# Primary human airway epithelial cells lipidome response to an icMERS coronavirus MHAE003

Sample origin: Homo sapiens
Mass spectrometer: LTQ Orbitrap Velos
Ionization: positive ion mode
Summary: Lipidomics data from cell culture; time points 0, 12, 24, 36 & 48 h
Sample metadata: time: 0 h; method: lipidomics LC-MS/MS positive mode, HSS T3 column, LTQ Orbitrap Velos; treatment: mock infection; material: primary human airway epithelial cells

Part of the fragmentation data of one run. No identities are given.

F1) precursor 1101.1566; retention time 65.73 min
471.5488   32
475.3974   18
489.7381   14
499.5929   29
524.8409   40
525.8066   27
539.6225   15
540.6145   16
543.5978   12
576.8585   29
577.8765   41
604.5680   15
605.9094   14
627.9948   15
629.9105   11
762.8590   16
834.8265   14
968.3259   13
1025.3129   16
1069.5570   17
1083.2635   100
1084.1146   17

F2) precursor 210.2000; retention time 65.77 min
113.1969   2
138.1383   100
138.7968   15
153.2520   21
193.3734   2

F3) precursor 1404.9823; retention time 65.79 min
549.7581   70
567.8263   48
722.1815   78
747.9811   67
803.8652   100
831.7449   81
882.9515   56
884.5201   65
963.0905   53
977.6610   55
986.5344   61
1091.7102   66
1161.9220   65
1216.4901   75
1233.3126   86
1252.4432   48
1371.4309   47
1374.4340   71
1375.9403   50
1387.7067   59
1388.5009   89
1389.1779   50

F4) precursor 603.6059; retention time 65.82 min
151.1309   3
165.1838   3
193.1481   2
295.3490   4
365.4374   8
417.6598   4
445.6803   3
487.7573   4
491.6635   8
501.6528   5
505.7184   11
519.6710   13
529.7503   3
533.7387   7
545.7844   6
547.7194   9
557.8129   4
567.7944   11
573.8351   4
584.8467   7
585.8109   100
586.7682   5

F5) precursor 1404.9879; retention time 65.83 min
429.0318   31
518.7543   47
611.6295   31
693.8763   44
802.9910   53
820.7690   36
829.8469   39
843.8771   40
857.6946   30
873.5546   31
1028.3694   39
1123.2988   43
1181.6332   39
1214.5822   36
1221.5688   29
1234.2496   32
1272.5890   35
1331.5623   60
1345.2336   31
1375.8431   33
1386.5032   49
1387.8096   100

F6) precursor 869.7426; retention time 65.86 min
184.0987   100
526.4446   2
587.7141   2
684.9502   7
812.1393   3
813.7211   3
851.0762   5
851.9789   52

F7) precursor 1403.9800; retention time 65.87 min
467.8948   27
524.8051   31
576.7559   42
671.7147   29
697.0098   45
701.7423   40
794.6982   27
811.6862   28
817.0504   27
828.3254   35
834.4720   33
880.3221   29
1039.2749   29
1191.1630   27
1201.5994   33
1301.1678   37
1326.0010   34
1329.6498   34
1332.5145   37
1344.9517   36
1359.6658   41
1386.5439   100

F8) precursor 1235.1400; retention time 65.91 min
524.7842   58
525.8035   30
594.9393   31
604.7575   66
605.7455   100
606.7933   25
608.7310   30
631.6798   37
632.8886   23
659.7297   42
673.7655   38
674.6889   48
676.7928   31
710.9080   40
712.0941   96
979.1837   27
1123.3672   26
1124.3490   27
1175.3224   25
1199.4705   26
1203.5339   56
1217.4000   47

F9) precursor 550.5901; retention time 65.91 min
95.0854   2
97.1011   1
109.1010   2
111.1167   1
121.1010   1
123.1167   1
135.1163   1
282.3149   1
284.2943   7
292.2997   1
293.3016   1
294.3149   4
296.3304   5
297.3339   1
298.3094   1
300.3252   5
531.5707   1
532.5815   4
550.5847   100

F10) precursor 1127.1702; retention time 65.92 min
375.4602   14
499.8896   12
522.5962   15
524.6832   46
525.7430   100
526.5552   28
527.8306   26
539.9346   46
540.5903   85
542.5869   46
552.7050   33
566.6841   52
568.5737   31
600.7820   40
601.8144   75
602.8732   61
603.9227   48
1015.2577   19
1068.2670   17
1095.2046   21
1109.4070   91
1110.3761   15

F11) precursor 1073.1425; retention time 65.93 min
296.3302   3
300.3253   7
445.3180   3
524.5748   91
525.5786   13
526.5833   5
548.5757   7
549.5785   13
550.5901   100

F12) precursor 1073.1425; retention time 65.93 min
524.8324   88
525.8235   22
526.8328   5
548.8650   17
549.8646   25
550.8196   100
551.5056   8
